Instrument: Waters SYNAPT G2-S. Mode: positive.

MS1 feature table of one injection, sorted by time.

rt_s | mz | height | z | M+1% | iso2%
1043 | 467.010 | 1.5e2 | - | - | -
1044 | 324.985 | 4.1e2 | - | - | -
1044 | 429.240 | 3.1e2 | - | - | -
1044 | 706.130 | 2.3e2 | - | - | -
1044 | 280.978 | 2.1e2 | - | - | -
1044 | 123.041 | 2.0e2 | - | - | -
1044 | 146.165 | 2.0e2 | - | - | -
1044 | 233.078 | 1.8e2 | - | - | -
1044 | 199.978 | 1.7e2 | - | - | -
1044 | 407.996 | 1.5e2 | - | - | -
1044 | 457.266 | 1.3e2 | - | - | -
1045 | 685.189 | 2.7e2 | - | - | -
1045 | 284.998 | 2.0e2 | - | - | -
1045 | 449.018 | 1.5e2 | - | - | -
1046 | 360.954 | 2.3e2 | - | - | -
1046 | 688.192 | 2.1e2 | - | - | -
1046 | 180.977 | 2.0e2 | - | - | -
1046 | 378.952 | 1.7e2 | - | - | -
1046 | 469.017 | 1.7e2 | - | - | -
1046 | 732.138 | 1.7e2 | - | - | -
1046 | 325.023 | 1.6e2 | - | - | -
1046 | 468.016 | 1.6e2 | - | - | -
1047 | 230.141 | 3.4e2 | - | - | -
1047 | 112.112 | 3.3e2 | - | - | -
1047 | 376.931 | 2.8e2 | - | - | -
1047 | 294.928 | 2.3e2 | - | - | -
1047 | 342.984 | 1.9e2 | - | - | -
1047 | 481.973 | 1.6e2 | - | - | -
1048 | 693.180 | 2.1e2 | - | - | -
1048 | 324.980 | 2.1e2 | - | - | -
1050 | 229.008 | 2.8e2 | - | - | -
1050 | 226.025 | 2.5e2 | - | - | -
1050 | 409.002 | 2.3e2 | - | - | -
1050 | 549.002 | 2.2e2 | - | - | -
1050 | 100.972 | 1.4e2 | - | - | -
1050 | 288.037 | 1.3e2 | - | - | -
1050 | 328.009 | 1.2e2 | - | - | -
1051 | 752.241 | 2.6e2 | - | - | -
1051 | 389.018 | 1.8e2 | - | - | -
1051 | 782.151 | 1.4e2 | - | - | -
1052 | 306.307 | 3.2e2 | - | - | -
1052 | 427.053 | 2.5e2 | - | - | -
1052 | 686.210 | 2.1e2 | - | - | -
1052 | 200.974 | 2.1e2 | - | - | -
1052 | 209.154 | 1.5e2 | - | - | -
1052 | 325.984 | 1.4e2 | - | - | -
1052 | 522.954 | 1.4e2 | - | - | -
1053 | 537.164 | 1.9e2 | - | - | -
1053 | 467.995 | 1.7e2 | - | - | -
1053 | 502.963 | 1.7e2 | - | - | -
1053 | 482.965 | 1.6e2 | - | - | -
1054 | 612.188 | 4.3e2 | - | - | -
1054 | 362.373 | 4.1e2 | - | - | -
1054 | 536.165 | 2.3e2 | - | - | -
1054 | 303.052 | 2.2e2 | - | - | -
1054 | 421.970 | 1.7e2 | - | - | -
1054 | 564.984 | 1.6e2 | - | - | -
1054 | 836.235 | 1.5e2 | - | - | -
1054 | 257.966 | 1.3e2 | - | - | -
1055 | 706.135 | 1.6e2 | - | - | -
1056 | 481.977 | 2.9e2 | - | - | -
1056 | 182.014 | 1.7e2 | - | - | -
1056 | 707.132 | 1.6e2 | - | - | -
1056 | 202.068 | 1.5e2 | - | - | -
1057 | 449.019 | 2.5e2 | - | - | -
1057 | 280.096 | 1.9e2 | - | - | -
1058 | 422.951 | 1.3e2 | - | - | -
1059 | 149.024 | 1.7e2 | - | - | -
1059 | 541.988 | 1.3e2 | - | - | -
1060 | 203.063 | 2.4e2 | - | - | -
1060 | 107.009 | 2.2e2 | - | - | -
1060 | 486.994 | 1.2e2 | - | - | -
1060 | 688.200 | 1.2e2 | - | - | -
1061 | 611.185 | 3.3e2 | - | - | -
1061 | 161.041 | 3.0e2 | - | - | -
1061 | 244.979 | 2.7e2 | - | - | -
1061 | 694.185 | 1.3e2 | - | - | -
1062 | 267.038 | 4.2e2 | - | - | -
1062 | 780.150 | 3.4e2 | - | - | -
1062 | 518.942 | 2.2e2 | - | - | -
1062 | 385.996 | 1.6e2 | - | - | -
1062 | 162.044 | 1.3e2 | - | - | -
1062 | 708.130 | 1.2e2 | - | - | -
1062 | 145.037 | 1.2e2 | - | - | -
1062 | 170.128 | 1.2e2 | - | - | -
1063 | 136.940 | 4.2e2 | - | - | -
1063 | 406.986 | 3.4e2 | - | - | -
1063 | 422.979 | 2.7e2 | - | - | -
1064 | 303.050 | 1.9e2 | - | - | -
1064 | 466.988 | 1.6e2 | - | - | -
1066 | 340.987 | 3.5e2 | - | - | -
1066 | 243.990 | 2.3e2 | - | - | -
1066 | 450.021 | 2.2e2 | - | - | -
1066 | 622.987 | 2.1e2 | - | - | -
1066 | 175.132 | 1.6e2 | - | - | -
1066 | 762.217 | 1.6e2 | - | - | -
1066 | 264.992 | 1.6e2 | - | - | -
1067 | 103.006 | 4.0e2 | - | - | -
1067 | 758.208 | 3.2e2 | - | - | -
1067 | 282.999 | 3.1e2 | - | - | -
